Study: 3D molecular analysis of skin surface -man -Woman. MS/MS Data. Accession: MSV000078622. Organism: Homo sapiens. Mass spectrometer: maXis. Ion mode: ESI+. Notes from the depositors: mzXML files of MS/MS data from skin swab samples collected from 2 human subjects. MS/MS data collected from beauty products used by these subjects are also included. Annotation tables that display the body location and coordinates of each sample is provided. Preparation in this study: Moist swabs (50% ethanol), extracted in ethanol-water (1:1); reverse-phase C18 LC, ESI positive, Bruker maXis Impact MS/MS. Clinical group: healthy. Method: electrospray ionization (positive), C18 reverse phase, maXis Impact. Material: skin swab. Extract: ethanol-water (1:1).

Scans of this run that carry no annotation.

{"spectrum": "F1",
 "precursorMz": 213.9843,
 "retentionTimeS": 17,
 "mzs": [152.020, 181.086, 166.902, 155.041, 200.852, 110.069, 142.125, 123.084, 155.115, 78.073],
 "intensities": [100, 95, 93, 89, 89, 86, 82, 77, 75, 73]}

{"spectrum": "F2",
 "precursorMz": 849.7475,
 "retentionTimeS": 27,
 "mzs": [390.121, 536.277, 474.820, 847.953, 718.045, 715.589, 204.059, 262.148, 465.513, 628.025],
 "intensities": [100, 100, 86, 86, 82, 76, 69, 69, 69, 69]}

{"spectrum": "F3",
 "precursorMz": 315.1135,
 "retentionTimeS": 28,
 "mzs": [156.997, 162.099, 149.059, 299.275, 254.257, 86.010, 160.136, 135.912],
 "intensities": [100, 93, 82, 82, 80, 69, 69, 29]}

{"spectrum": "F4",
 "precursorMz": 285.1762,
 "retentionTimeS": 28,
 "mzs": [152.057, 156.962, 113.060, 115.076, 158.015, 243.030, 193.996, 149.134, 191.176, 239.147],
 "intensities": [100, 94, 88, 88, 88, 84, 80, 76, 76, 72]}

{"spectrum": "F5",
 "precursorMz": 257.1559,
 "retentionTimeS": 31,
 "mzs": [182.011, 213.161, 163.157, 239.145, 196.950, 186.984, 115.074, 149.131, 215.915, 140.872],
 "intensities": [100, 88, 86, 73, 68, 63, 59, 59, 58, 56]}

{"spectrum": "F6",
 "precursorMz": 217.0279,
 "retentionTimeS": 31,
 "mzs": [155.038, 132.105, 177.010, 131.011, 182.089, 199.953, 176.066],
 "intensities": [100, 87, 84, 69, 56, 40, 18]}

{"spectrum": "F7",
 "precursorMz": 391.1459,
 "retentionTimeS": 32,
 "mzs": [149.025, 262.148, 370.206, 163.009, 389.276, 266.035, 166.093, 205.001, 358.278, 301.140],
 "intensities": [100, 34, 29, 29, 26, 25, 24, 22, 22, 22]}

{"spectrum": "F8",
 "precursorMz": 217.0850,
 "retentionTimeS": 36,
 "mzs": [195.999, 173.132, 129.986, 142.049, 173.016, 132.100, 127.119, 144.122, 144.931, 192.781],
 "intensities": [100, 74, 65, 62, 62, 61, 58, 55, 55, 47]}

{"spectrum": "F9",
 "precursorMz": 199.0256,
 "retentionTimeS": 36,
 "mzs": [146.042, 158.964, 158.006, 164.979, 159.018, 170.994, 114.012, 97.968, 125.096, 105.044],
 "intensities": [100, 80, 75, 71, 64, 63, 59, 56, 49, 25]}

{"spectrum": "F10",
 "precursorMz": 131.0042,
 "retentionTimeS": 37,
 "mzs": [113.966, 103.061, 110.979, 129.049],
 "intensities": [100, 61, 60, 44]}

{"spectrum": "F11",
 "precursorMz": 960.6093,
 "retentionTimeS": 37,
 "mzs": [638.467, 774.778, 379.884, 227.938, 593.783, 958.001, 672.724, 813.435, 319.935, 867.424],
 "intensities": [100, 98, 96, 95, 91, 80, 78, 78, 76, 76]}

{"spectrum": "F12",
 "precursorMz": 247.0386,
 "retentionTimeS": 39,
 "mzs": [217.146, 229.010, 227.038, 230.112, 226.955, 228.137, 205.923, 191.180, 118.091, 79.937],
 "intensities": [100, 96, 89, 86, 84, 84, 82, 79, 77, 73]}

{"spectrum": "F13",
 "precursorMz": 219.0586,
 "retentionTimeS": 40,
 "mzs": [217.106, 102.991, 199.136, 174.123, 175.088, 184.096, 152.026, 165.052, 173.014, 178.922],
 "intensities": [100, 66, 49, 48, 47, 45, 44, 43, 41, 40]}

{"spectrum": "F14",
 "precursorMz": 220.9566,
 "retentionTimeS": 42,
 "mzs": [219.132, 177.016, 175.049, 132.101, 178.991, 201.044, 183.115, 128.954, 205.125, 156.069],
 "intensities": [100, 59, 56, 45, 44, 38, 37, 36, 36, 32]}

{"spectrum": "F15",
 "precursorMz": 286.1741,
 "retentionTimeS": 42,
 "mzs": [132.967, 169.157, 245.058, 259.120, 239.148, 131.108, 243.019, 253.079, 271.219, 130.996],
 "intensities": [100, 81, 81, 74, 70, 68, 68, 65, 65, 61]}

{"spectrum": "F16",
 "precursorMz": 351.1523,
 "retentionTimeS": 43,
 "mzs": [218.176, 333.263, 160.136, 211.012, 262.878, 291.259, 195.032, 324.071, 202.127, 310.037],
 "intensities": [100, 53, 43, 33, 31, 30, 30, 29, 28, 28]}

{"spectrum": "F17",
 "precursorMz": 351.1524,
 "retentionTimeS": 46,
 "mzs": [218.177, 160.136, 203.005, 202.005, 246.997, 148.974, 275.909, 349.167, 265.112, 162.145],
 "intensities": [100, 40, 32, 27, 23, 22, 21, 21, 21, 20]}

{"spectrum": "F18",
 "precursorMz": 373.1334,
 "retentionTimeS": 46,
 "mzs": [206.942, 315.071, 280.950, 191.032, 311.072, 228.135, 215.934, 312.217, 250.972, 285.060],
 "intensities": [100, 98, 93, 91, 86, 75, 73, 66, 64, 61]}

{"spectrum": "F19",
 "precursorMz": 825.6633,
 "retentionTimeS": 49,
 "mzs": [812.263, 566.183, 221.088, 733.435, 152.173, 647.046, 586.119, 562.751, 694.029, 822.992],
 "intensities": [100, 96, 89, 87, 85, 85, 83, 79, 72, 72]}

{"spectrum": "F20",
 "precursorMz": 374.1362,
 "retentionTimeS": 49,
 "mzs": [168.093, 240.090, 115.896, 372.356, 217.877, 372.429, 220.875, 290.824],
 "intensities": [100, 90, 55, 53, 29, 20, 10, 10]}

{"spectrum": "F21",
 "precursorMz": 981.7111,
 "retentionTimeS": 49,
 "mzs": [922.018, 944.992, 471.507, 695.959, 677.370, 252.127, 801.067, 820.776, 890.905, 880.995],
 "intensities": [100, 42, 40, 38, 36, 35, 34, 33, 32, 31]}

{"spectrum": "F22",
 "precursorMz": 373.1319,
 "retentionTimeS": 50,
 "mzs": [290.943, 284.970, 295.188, 371.255, 152.967, 144.898, 265.222, 330.772, 327.224, 147.835],
 "intensities": [100, 82, 82, 80, 77, 66, 64, 59, 55, 50]}

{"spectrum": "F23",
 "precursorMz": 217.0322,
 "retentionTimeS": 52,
 "mzs": [194.926, 174.991, 125.989, 157.050, 116.067, 186.991, 187.081, 206.109],
 "intensities": [100, 94, 83, 81, 66, 57, 53, 47]}

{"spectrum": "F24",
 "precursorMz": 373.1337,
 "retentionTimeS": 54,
 "mzs": [246.987, 314.061, 204.854, 244.993, 211.029],
 "intensities": [100, 84, 78, 69, 16]}

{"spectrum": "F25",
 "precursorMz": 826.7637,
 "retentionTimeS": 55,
 "mzs": [591.004, 397.705, 810.216, 718.784, 534.663, 725.174, 722.005, 649.924, 613.442, 697.166],
 "intensities": [100, 81, 66, 65, 60, 60, 53, 50, 48, 48]}

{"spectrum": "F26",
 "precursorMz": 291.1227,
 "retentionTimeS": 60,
 "mzs": [160.134, 273.213, 102.896, 98.065, 114.057, 195.012, 102.092, 245.058, 289.214, 244.965],
 "intensities": [100, 51, 26, 26, 23, 20, 19, 18, 17, 17]}

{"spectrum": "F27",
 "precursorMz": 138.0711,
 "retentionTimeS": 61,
 "mzs": [122.044, 121.037, 136.050, 136.096],
 "intensities": [100, 95, 89, 80]}

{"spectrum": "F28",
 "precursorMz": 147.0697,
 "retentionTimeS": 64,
 "mzs": [129.116, 138.123, 106.023, 120.096, 81.015, 139.037, 104.013, 145.120, 102.017, 86.900],
 "intensities": [100, 46, 40, 35, 34, 32, 31, 31, 29, 25]}

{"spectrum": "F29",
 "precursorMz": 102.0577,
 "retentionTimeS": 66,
 "mzs": [102.092, 101.065],
 "intensities": [100, 44]}

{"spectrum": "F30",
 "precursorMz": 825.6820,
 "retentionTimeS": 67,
 "mzs": [126.027, 241.121, 736.708, 800.452, 475.776, 581.930, 792.488, 823.005, 463.833, 581.983],
 "intensities": [100, 100, 90, 84, 68, 68, 68, 68, 66, 64]}

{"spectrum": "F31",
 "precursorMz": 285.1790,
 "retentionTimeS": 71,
 "mzs": [239.009, 145.942, 99.122, 111.084, 260.030, 272.968, 242.012, 267.147, 223.247, 266.254],
 "intensities": [100, 98, 96, 89, 89, 84, 82, 82, 80, 80]}

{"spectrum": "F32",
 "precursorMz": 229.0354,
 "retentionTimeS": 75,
 "mzs": [184.972, 113.965, 187.173, 210.053, 184.991, 117.933, 211.165, 79.976, 218.212, 128.988],
 "intensities": [100, 94, 84, 84, 81, 76, 76, 73, 69, 65]}

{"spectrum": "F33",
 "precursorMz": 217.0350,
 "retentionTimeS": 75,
 "mzs": [118.949, 189.010, 173.009, 193.003, 168.914, 174.994, 171.005, 215.049, 178.932, 131.028],
 "intensities": [100, 86, 81, 81, 76, 73, 71, 71, 64, 58]}

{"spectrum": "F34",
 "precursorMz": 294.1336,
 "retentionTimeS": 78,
 "mzs": [160.135, 161.139, 230.153, 89.984, 284.808, 160.059, 291.221, 235.057, 117.116, 202.950],
 "intensities": [100, 38, 33, 29, 27, 26, 26, 24, 24, 23]}

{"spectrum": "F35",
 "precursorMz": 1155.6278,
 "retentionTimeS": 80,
 "mzs": [235.053, 928.389, 249.071, 377.859, 907.966, 637.846, 959.939, 953.519, 470.362, 117.987],
 "intensities": [100, 44, 42, 39, 39, 38, 36, 33, 32, 29]}

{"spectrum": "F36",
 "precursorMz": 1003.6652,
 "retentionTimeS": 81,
 "mzs": [943.998, 944.991, 468.892, 774.487, 865.992, 869.632, 436.923, 733.833, 749.473, 945.994],
 "intensities": [100, 45, 26, 22, 21, 21, 20, 20, 20, 20]}

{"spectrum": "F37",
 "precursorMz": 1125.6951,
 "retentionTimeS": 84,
 "mzs": [922.012, 205.100, 989.304, 205.926, 130.064, 189.074, 204.003, 188.070, 948.487, 1040.948],
 "intensities": [100, 45, 33, 31, 28, 28, 28, 26, 26, 25]}

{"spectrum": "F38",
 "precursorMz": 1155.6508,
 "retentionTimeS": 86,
 "mzs": [235.061, 943.976, 502.119, 1113.041, 867.932, 1022.546, 589.627, 236.965, 609.978, 915.387],
 "intensities": [100, 66, 45, 44, 41, 36, 35, 34, 34, 33]}

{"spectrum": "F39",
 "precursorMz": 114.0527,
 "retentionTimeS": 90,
 "mzs": [95.029, 112.081, 88.060],
 "intensities": [100, 96, 57]}

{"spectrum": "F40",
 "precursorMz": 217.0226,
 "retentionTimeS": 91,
 "mzs": [215.090, 145.971, 133.835, 159.968, 215.192, 135.005, 174.084, 193.012],
 "intensities": [100, 65, 52, 46, 44, 39, 37, 17]}

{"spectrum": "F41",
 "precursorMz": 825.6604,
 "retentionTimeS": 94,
 "mzs": [822.013, 823.012, 697.803, 673.372, 693.947, 696.952, 174.794, 364.887, 680.481, 703.909],
 "intensities": [100, 81, 75, 72, 58, 58, 56, 56, 56, 55]}

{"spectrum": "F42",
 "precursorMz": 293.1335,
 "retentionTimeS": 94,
 "mzs": [160.134, 235.182, 276.895, 278.188, 273.220, 180.173, 140.109, 119.053, 114.131, 291.232],
 "intensities": [100, 30, 28, 28, 24, 23, 23, 20, 19, 19]}

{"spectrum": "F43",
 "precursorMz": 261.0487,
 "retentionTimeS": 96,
 "mzs": [132.105, 236.001, 213.046, 198.112, 133.111, 221.920, 143.114, 149.001, 177.008, 243.032],
 "intensities": [100, 48, 47, 44, 41, 41, 40, 40, 40, 40]}

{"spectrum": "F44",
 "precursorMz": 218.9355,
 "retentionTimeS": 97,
 "mzs": [217.101, 217.135, 201.081, 168.924, 194.952, 174.071, 178.159, 131.001, 199.954, 203.933],
 "intensities": [100, 31, 28, 26, 25, 25, 23, 22, 22, 22]}

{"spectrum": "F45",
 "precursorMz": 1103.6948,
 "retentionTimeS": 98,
 "mzs": [183.102, 753.767, 611.429, 724.553, 562.062, 181.082, 944.992, 228.123, 950.990, 185.118],
 "intensities": [100, 31, 29, 29, 27, 25, 25, 24, 24, 24]}

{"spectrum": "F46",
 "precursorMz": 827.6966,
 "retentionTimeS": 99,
 "mzs": [825.969, 786.273, 338.013, 265.112, 769.335, 662.910, 824.034, 750.400, 670.051, 693.945],
 "intensities": [100, 14, 12, 12, 11, 10, 10, 9, 9, 9]}

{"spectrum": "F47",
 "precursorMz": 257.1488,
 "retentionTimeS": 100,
 "mzs": [214.090, 125.033, 137.097, 255.233, 127.149, 132.021, 174.013, 218.924, 177.053, 211.004],
 "intensities": [100, 97, 78, 75, 68, 63, 63, 60, 58, 55]}

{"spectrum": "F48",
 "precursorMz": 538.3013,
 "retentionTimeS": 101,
 "mzs": [500.983, 512.018, 507.493, 251.096, 536.558, 327.002, 317.968, 510.003, 223.090, 380.084],
 "intensities": [100, 63, 51, 49, 47, 41, 40, 40, 38, 37]}

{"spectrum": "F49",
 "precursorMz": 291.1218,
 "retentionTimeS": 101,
 "mzs": [160.134, 175.134, 250.226, 239.238, 98.097, 263.118, 237.109, 273.048, 148.941, 152.913],
 "intensities": [100, 36, 35, 34, 32, 32, 28, 27, 27, 25]}

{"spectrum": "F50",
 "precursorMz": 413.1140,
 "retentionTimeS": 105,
 "mzs": [271.030, 375.906, 397.188, 130.978, 323.220, 132.972, 226.872, 396.288, 411.226, 373.257],
 "intensities": [100, 98, 75, 73, 67, 65, 63, 60, 58, 52]}

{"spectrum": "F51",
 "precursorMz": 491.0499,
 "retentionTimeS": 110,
 "mzs": [425.485, 415.918, 310.947, 211.028, 343.161, 408.247, 194.034, 442.254, 458.176, 444.840],
 "intensities": [100, 79, 72, 71, 67, 67, 64, 62, 53, 48]}

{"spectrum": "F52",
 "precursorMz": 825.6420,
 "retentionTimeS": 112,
 "mzs": [604.721, 813.977, 383.099, 734.313, 433.858, 494.022, 528.712, 445.029, 734.011, 363.803],
 "intensities": [100, 72, 54, 50, 47, 46, 46, 45, 44, 43]}

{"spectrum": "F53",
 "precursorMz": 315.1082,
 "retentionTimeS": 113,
 "mzs": [135.041, 285.889, 313.171, 257.060, 296.237, 313.243, 155.174, 313.211, 253.132, 149.058],
 "intensities": [100, 86, 82, 76, 74, 74, 73, 73, 71, 69]}

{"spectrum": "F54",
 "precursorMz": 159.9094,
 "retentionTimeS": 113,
 "mzs": [141.958, 141.095, 121.032, 132.063, 98.970, 112.955, 158.120, 125.965, 139.059],
 "intensities": [100, 34, 32, 28, 28, 28, 27, 23, 5]}

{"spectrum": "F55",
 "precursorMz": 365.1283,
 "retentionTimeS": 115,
 "mzs": [160.132, 131.079, 329.169, 307.291, 230.118, 233.156, 200.093, 181.123, 272.077, 307.019],
 "intensities": [100, 65, 64, 60, 59, 59, 57, 53, 53, 44]}

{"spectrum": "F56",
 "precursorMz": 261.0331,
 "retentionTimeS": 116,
 "mzs": [130.094, 192.002, 140.910, 181.043, 193.016, 125.102, 130.919, 192.038, 244.105, 223.046],
 "intensities": [100, 95, 79, 76, 71, 68, 63, 56, 56, 47]}

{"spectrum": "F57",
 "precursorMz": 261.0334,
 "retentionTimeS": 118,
 "mzs": [129.109, 227.176, 225.144, 160.030, 184.114, 147.048, 165.099, 174.990, 131.125, 205.112],
 "intensities": [100, 95, 93, 90, 90, 88, 88, 77, 72, 72]}

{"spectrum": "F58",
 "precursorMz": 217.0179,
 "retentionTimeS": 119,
 "mzs": [144.082, 171.103, 203.210, 194.129, 131.928, 174.995, 199.953, 109.112, 185.041, 183.105],
 "intensities": [100, 31, 30, 27, 23, 22, 22, 21, 21, 21]}

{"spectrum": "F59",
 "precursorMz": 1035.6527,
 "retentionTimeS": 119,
 "mzs": [943.987, 526.506, 786.680, 696.605, 115.039, 798.917, 494.358, 772.767, 903.028, 676.966],
 "intensities": [100, 60, 52, 50, 48, 46, 42, 41, 39, 38]}

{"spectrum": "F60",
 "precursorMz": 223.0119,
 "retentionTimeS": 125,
 "mzs": [128.960, 141.958, 131.000, 189.127, 205.101, 139.962, 179.147, 221.076, 177.015, 129.968],
 "intensities": [100, 93, 91, 87, 82, 79, 79, 77, 71, 57]}

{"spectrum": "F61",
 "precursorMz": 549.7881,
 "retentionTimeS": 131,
 "mzs": [527.489, 508.538, 115.961, 358.114, 529.001, 250.911, 470.972, 215.034, 228.116, 366.134],
 "intensities": [100, 57, 56, 52, 49, 47, 46, 45, 43, 43]}

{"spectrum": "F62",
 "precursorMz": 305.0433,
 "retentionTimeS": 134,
 "mzs": [137.060, 244.062, 229.051, 284.818, 170.009, 181.067, 273.195, 285.194, 123.043, 191.110],
 "intensities": [100, 35, 31, 29, 28, 27, 27, 27, 27, 27]}

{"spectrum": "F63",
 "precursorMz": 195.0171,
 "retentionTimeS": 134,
 "mzs": [119.962, 161.058, 135.002, 161.001, 128.940, 147.111, 192.950, 175.965],
 "intensities": [100, 78, 73, 66, 56, 51, 49, 8]}

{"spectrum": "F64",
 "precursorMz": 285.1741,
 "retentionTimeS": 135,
 "mzs": [283.152, 101.950, 159.144, 261.994, 125.103, 251.097, 131.002, 138.062, 238.175, 265.141],
 "intensities": [100, 72, 59, 51, 49, 48, 46, 43, 43, 42]}

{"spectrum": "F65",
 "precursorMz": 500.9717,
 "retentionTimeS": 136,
 "mzs": [376.074, 437.164, 137.063, 483.569, 231.107, 387.235, 437.231, 448.036, 152.098, 301.988],
 "intensities": [100, 92, 78, 78, 77, 75, 72, 68, 66, 66]}

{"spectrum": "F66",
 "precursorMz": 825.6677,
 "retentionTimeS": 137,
 "mzs": [501.508, 176.029, 822.009, 747.079, 582.771, 611.616, 535.184, 690.186, 765.301, 439.059],
 "intensities": [100, 90, 88, 87, 85, 83, 81, 81, 81, 79]}

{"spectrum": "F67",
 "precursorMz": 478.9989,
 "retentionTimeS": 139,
 "mzs": [185.083, 209.081, 281.102, 116.912, 227.090, 133.055, 311.114, 153.055, 221.078, 169.053],
 "intensities": [100, 73, 62, 41, 39, 35, 35, 33, 31, 30]}

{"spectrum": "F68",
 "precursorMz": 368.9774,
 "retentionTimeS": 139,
 "mzs": [335.059, 328.690, 129.048, 234.989, 137.060, 343.239, 341.030, 217.104, 296.080],
 "intensities": [100, 89, 81, 68, 67, 61, 59, 41, 30]}

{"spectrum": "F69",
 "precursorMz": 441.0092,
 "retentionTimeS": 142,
 "mzs": [402.234, 153.059, 167.066, 211.089, 318.041, 413.341, 278.937, 353.205, 367.125, 328.062],
 "intensities": [100, 93, 91, 89, 87, 87, 82, 75, 75, 71]}

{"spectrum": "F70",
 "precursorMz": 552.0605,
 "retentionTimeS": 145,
 "mzs": [526.989, 115.961, 299.926, 482.201, 528.273, 184.079, 509.988, 451.970, 212.917, 219.872],
 "intensities": [100, 74, 70, 46, 45, 44, 44, 43, 42, 39]}

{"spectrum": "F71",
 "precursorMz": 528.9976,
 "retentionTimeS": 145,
 "mzs": [427.001, 233.071, 471.299, 151.050, 243.111, 181.089, 258.002, 334.892, 526.162, 465.004],
 "intensities": [100, 90, 77, 75, 75, 74, 72, 70, 67, 66]}

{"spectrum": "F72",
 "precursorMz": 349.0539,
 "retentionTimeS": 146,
 "mzs": [254.092, 331.981, 228.113, 258.021, 212.082, 306.058, 312.831, 268.071, 269.115, 147.114],
 "intensities": [100, 100, 96, 95, 91, 91, 91, 89, 89, 85]}

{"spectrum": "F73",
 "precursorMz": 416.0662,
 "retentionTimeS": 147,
 "mzs": [354.204, 413.260, 161.860, 342.152, 342.005, 355.220, 388.661, 169.837, 348.690, 147.080],
 "intensities": [100, 94, 79, 79, 74, 73, 73, 69, 69, 68]}

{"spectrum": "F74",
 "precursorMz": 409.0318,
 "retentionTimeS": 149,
 "mzs": [342.082, 136.077, 363.219, 256.145, 393.218, 388.175, 93.962, 146.013, 183.073, 407.142],
 "intensities": [100, 77, 77, 70, 70, 69, 64, 64, 64, 61]}

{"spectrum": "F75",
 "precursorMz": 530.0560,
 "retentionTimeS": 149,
 "mzs": [325.020, 499.678, 239.039, 519.015, 258.072, 379.202, 214.981, 267.121, 275.102, 264.131],
 "intensities": [100, 100, 98, 94, 93, 91, 89, 89, 85, 83]}

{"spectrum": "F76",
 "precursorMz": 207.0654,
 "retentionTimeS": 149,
 "mzs": [189.028, 138.125, 148.064, 186.968, 205.087, 124.993, 188.984, 178.921, 190.959, 110.106],
 "intensities": [100, 91, 80, 75, 75, 60, 53, 40, 27, 24]}

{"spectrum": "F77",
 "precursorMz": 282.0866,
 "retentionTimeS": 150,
 "mzs": [265.164, 264.024, 117.098, 192.999, 180.974, 221.039, 226.049, 267.166, 255.935, 96.004],
 "intensities": [100, 85, 78, 78, 75, 72, 72, 68, 62, 60]}

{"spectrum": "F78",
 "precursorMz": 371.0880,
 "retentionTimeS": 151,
 "mzs": [133.089, 109.081, 272.140, 191.143, 135.004, 191.992, 166.950, 195.131, 242.150, 277.961],
 "intensities": [100, 65, 54, 52, 51, 51, 49, 49, 47, 47]}

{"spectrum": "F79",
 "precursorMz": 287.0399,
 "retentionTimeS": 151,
 "mzs": [285.111, 225.981, 254.987, 98.070, 197.177, 233.810, 285.274, 224.020, 144.081, 247.938],
 "intensities": [100, 96, 96, 91, 82, 82, 75, 74, 72, 72]}

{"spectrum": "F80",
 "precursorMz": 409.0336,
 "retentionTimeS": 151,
 "mzs": [107.086, 282.746, 373.262, 183.065, 367.212, 106.031, 223.996, 233.092, 124.042, 350.916],
 "intensities": [100, 96, 96, 90, 90, 88, 84, 82, 80, 80]}

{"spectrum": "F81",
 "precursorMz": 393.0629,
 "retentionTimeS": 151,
 "mzs": [162.076, 304.087, 342.023, 167.033, 197.185, 102.067, 233.041, 176.023, 309.182, 123.046],
 "intensities": [100, 92, 92, 88, 87, 80, 78, 75, 75, 70]}

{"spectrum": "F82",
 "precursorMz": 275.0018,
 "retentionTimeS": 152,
 "mzs": [202.086, 156.080, 159.092, 152.199, 204.159, 240.067, 109.070, 183.068, 252.066, 203.094],
 "intensities": [100, 42, 41, 35, 35, 34, 33, 30, 30, 28]}

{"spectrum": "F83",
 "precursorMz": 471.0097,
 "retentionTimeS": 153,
 "mzs": [469.382, 432.024, 107.051, 155.067, 220.067, 468.246, 110.867, 124.158, 146.068, 243.080],
 "intensities": [100, 71, 65, 65, 65, 65, 64, 64, 64, 62]}

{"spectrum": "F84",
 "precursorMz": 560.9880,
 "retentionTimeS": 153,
 "mzs": [218.111, 557.960, 507.995, 469.508, 417.193, 526.993, 465.992, 412.977, 481.113, 431.123],
 "intensities": [100, 98, 96, 91, 85, 85, 83, 80, 78, 76]}

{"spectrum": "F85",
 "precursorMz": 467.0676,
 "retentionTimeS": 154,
 "mzs": [460.903, 465.262, 380.214, 220.082, 279.120, 209.081, 239.119, 436.220, 426.191, 177.036],
 "intensities": [100, 89, 84, 82, 80, 76, 73, 73, 71, 67]}

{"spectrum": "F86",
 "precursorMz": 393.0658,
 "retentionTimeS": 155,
 "mzs": [223.017, 134.074, 236.040, 338.067, 391.192, 148.924, 377.317, 149.029, 355.111, 295.997],
 "intensities": [100, 96, 96, 96, 93, 91, 91, 82, 80, 76]}

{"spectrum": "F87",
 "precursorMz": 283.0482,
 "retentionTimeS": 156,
 "mzs": [251.080, 281.139, 265.150, 228.092, 227.072, 221.087, 221.990, 130.986, 159.037, 218.243],
 "intensities": [100, 89, 88, 76, 65, 62, 60, 55, 53, 51]}

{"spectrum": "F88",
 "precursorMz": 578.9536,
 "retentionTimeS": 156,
 "mzs": [576.572, 119.096, 323.150, 458.113, 324.059, 359.939, 487.155, 560.280, 472.761, 489.146],
 "intensities": [100, 94, 87, 81, 76, 76, 73, 71, 69, 69]}

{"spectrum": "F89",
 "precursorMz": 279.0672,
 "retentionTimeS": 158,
 "mzs": [107.051, 235.032, 234.992, 250.073, 251.122, 199.115, 232.000, 220.020, 255.910, 198.958],
 "intensities": [100, 93, 89, 72, 72, 67, 65, 63, 61, 56]}

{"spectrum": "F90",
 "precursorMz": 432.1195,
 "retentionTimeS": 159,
 "mzs": [415.255, 416.256, 417.262, 247.064, 292.039, 221.130, 345.391, 294.254, 177.113, 413.219],
 "intensities": [100, 22, 19, 13, 13, 12, 12, 12, 12, 12]}

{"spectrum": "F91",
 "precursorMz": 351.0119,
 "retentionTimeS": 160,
 "mzs": [245.029, 121.924, 293.084, 226.819, 349.195, 112.898, 220.037, 214.873, 223.118, 251.005],
 "intensities": [100, 87, 86, 75, 67, 59, 59, 56, 56, 56]}

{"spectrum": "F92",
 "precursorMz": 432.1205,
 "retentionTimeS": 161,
 "mzs": [415.252, 177.114, 186.019, 265.168, 289.078, 140.016, 229.111, 350.182, 98.062, 263.199],
 "intensities": [100, 18, 18, 17, 16, 15, 15, 15, 15, 15]}

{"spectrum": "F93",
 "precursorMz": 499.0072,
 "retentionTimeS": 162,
 "mzs": [271.095, 124.058, 497.167, 404.208, 129.111, 223.073, 137.072, 239.073, 181.064, 251.147],
 "intensities": [100, 70, 64, 59, 56, 56, 54, 54, 53, 53]}

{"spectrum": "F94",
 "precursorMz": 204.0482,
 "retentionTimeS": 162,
 "mzs": [158.116, 193.018, 202.050, 202.179, 112.978, 187.109, 195.186],
 "intensities": [100, 37, 34, 34, 28, 25, 11]}

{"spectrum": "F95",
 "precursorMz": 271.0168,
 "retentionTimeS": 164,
 "mzs": [137.027, 130.067, 177.012, 123.083, 206.037, 229.075, 150.141, 152.081, 213.050, 238.058],
 "intensities": [100, 95, 94, 80, 80, 77, 73, 70, 59, 58]}

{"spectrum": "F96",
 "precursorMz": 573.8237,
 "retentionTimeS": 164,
 "mzs": [181.049, 454.724, 320.127, 571.779, 413.284, 143.120, 231.106, 253.106, 255.108, 148.126],
 "intensities": [100, 58, 52, 48, 47, 45, 45, 42, 42, 42]}

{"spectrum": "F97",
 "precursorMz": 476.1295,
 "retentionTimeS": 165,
 "mzs": [459.282, 177.117, 237.089, 171.038, 131.052, 133.085, 376.954, 413.069, 307.113, 443.289],
 "intensities": [100, 32, 21, 20, 19, 19, 19, 18, 17, 17]}

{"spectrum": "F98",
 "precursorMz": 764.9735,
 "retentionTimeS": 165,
 "mzs": [205.087, 611.005, 384.085, 301.058, 172.974, 235.096, 265.106, 239.146, 234.050, 392.113],
 "intensities": [100, 81, 78, 75, 71, 67, 65, 62, 61, 61]}

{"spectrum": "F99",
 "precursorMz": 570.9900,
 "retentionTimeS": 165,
 "mzs": [569.199, 181.049, 343.101, 223.070, 249.102, 244.942, 327.165, 526.497, 257.133, 501.601],
 "intensities": [100, 65, 52, 45, 45, 43, 41, 39, 37, 37]}

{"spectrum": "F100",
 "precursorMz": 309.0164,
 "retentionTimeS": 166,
 "mzs": [98.976, 229.015, 205.087, 219.011, 211.094, 307.197, 265.143, 235.080, 307.159, 272.152],
 "intensities": [100, 96, 94, 92, 88, 78, 76, 69, 61, 59]}

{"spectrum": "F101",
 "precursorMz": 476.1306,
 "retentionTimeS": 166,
 "mzs": [459.277, 221.140, 399.409, 184.949, 333.066, 144.853, 213.129, 237.086, 212.102, 460.358],
 "intensities": [100, 28, 21, 19, 18, 18, 17, 17, 17, 16]}

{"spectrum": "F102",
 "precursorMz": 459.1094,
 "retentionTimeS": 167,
 "mzs": [133.087, 310.211, 371.219, 222.150, 221.142, 203.060, 416.263, 177.113, 237.797, 399.174],
 "intensities": [100, 41, 41, 37, 35, 34, 34, 32, 32, 32]}

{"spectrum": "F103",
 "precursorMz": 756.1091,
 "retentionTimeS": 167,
 "mzs": [500.264, 623.598, 712.981, 703.185, 283.160, 606.228, 302.064, 190.063, 141.101, 186.093],
 "intensities": [100, 91, 86, 84, 83, 83, 81, 80, 78, 78]}

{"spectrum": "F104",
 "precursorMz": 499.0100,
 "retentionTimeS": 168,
 "mzs": [151.041, 267.164, 264.020, 265.134, 136.081, 497.206, 245.073, 249.113, 303.113, 400.137],
 "intensities": [100, 75, 57, 57, 54, 54, 52, 50, 50, 50]}

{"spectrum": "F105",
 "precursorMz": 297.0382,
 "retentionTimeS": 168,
 "mzs": [267.088, 211.076, 237.100, 295.118, 253.090, 279.137, 248.085, 213.087, 225.084, 167.957],
 "intensities": [100, 56, 50, 42, 42, 42, 33, 31, 31, 30]}

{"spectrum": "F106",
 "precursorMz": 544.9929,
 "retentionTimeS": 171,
 "mzs": [523.845, 455.021, 498.990, 319.949, 143.084, 507.506, 526.519, 277.145, 508.008, 229.928],
 "intensities": [100, 83, 80, 75, 74, 69, 69, 62, 60, 58]}

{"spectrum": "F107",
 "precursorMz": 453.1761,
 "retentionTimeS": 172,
 "mzs": [181.051, 199.061, 325.088, 128.888, 136.874, 181.107, 451.192, 176.864, 420.271, 140.054],
 "intensities": [100, 40, 38, 34, 34, 34, 34, 32, 32, 32]}

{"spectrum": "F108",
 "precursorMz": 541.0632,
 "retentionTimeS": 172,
 "mzs": [510.004, 539.263, 539.177, 539.227, 507.483, 507.241, 396.943, 219.099, 500.990, 482.065],
 "intensities": [100, 100, 68, 60, 57, 55, 53, 52, 51, 50]}

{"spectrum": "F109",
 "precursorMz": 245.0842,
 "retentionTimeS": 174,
 "mzs": [209.155, 183.094, 194.001, 243.058, 207.105, 208.084, 225.114, 114.839, 124.083, 129.999],
 "intensities": [100, 39, 37, 33, 31, 31, 31, 30, 30, 30]}

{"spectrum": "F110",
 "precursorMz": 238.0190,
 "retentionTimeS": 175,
 "mzs": [192.102, 120.085, 186.074, 122.158, 194.112, 143.087, 234.922, 211.115, 213.987, 139.055],
 "intensities": [100, 79, 37, 35, 35, 33, 33, 33, 31, 31]}

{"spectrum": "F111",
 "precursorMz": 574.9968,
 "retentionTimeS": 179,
 "mzs": [380.086, 203.105, 451.772, 313.141, 181.925, 341.942, 421.251, 209.061, 539.131, 287.065],
 "intensities": [100, 96, 96, 92, 90, 90, 90, 88, 86, 84]}

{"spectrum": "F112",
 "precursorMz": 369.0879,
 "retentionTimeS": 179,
 "mzs": [367.209, 351.173, 94.867, 179.070, 299.049, 270.154, 111.043, 279.137, 310.807, 183.070],
 "intensities": [100, 47, 34, 32, 31, 30, 30, 29, 29, 28]}

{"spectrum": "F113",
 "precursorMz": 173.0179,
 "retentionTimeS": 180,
 "mzs": [149.063, 112.955, 130.006, 132.904, 127.042, 132.006, 132.084],
 "intensities": [100, 88, 75, 73, 65, 63, 46]}

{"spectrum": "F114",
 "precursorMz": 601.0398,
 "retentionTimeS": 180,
 "mzs": [537.077, 521.266, 225.162, 183.068, 205.044, 362.923, 408.211, 464.730, 284.707, 473.007],
 "intensities": [100, 85, 81, 79, 77, 76, 74, 74, 73, 73]}

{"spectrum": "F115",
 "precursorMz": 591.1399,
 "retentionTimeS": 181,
 "mzs": [177.112, 133.087, 309.189, 551.049, 353.208, 221.140, 310.197, 441.284, 132.062, 173.831],
 "intensities": [100, 91, 55, 49, 48, 48, 41, 33, 30, 29]}

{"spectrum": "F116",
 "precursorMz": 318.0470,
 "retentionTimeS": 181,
 "mzs": [307.176, 98.050, 231.185, 188.104, 232.138, 298.151, 166.088, 316.159, 287.149, 283.020],
 "intensities": [100, 62, 57, 55, 55, 54, 50, 49, 48, 47]}

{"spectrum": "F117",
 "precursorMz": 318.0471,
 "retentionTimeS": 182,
 "mzs": [229.045, 177.049, 300.837, 285.079, 307.166, 252.977, 181.051, 206.011, 284.069, 195.899],
 "intensities": [100, 98, 87, 83, 83, 75, 73, 73, 70, 67]}

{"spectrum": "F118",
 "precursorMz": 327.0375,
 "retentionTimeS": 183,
 "mzs": [137.058, 138.061, 130.079, 285.275, 163.077, 325.156, 134.074, 240.058, 135.084, 314.078],
 "intensities": [100, 74, 63, 62, 59, 55, 48, 45, 43, 40]}
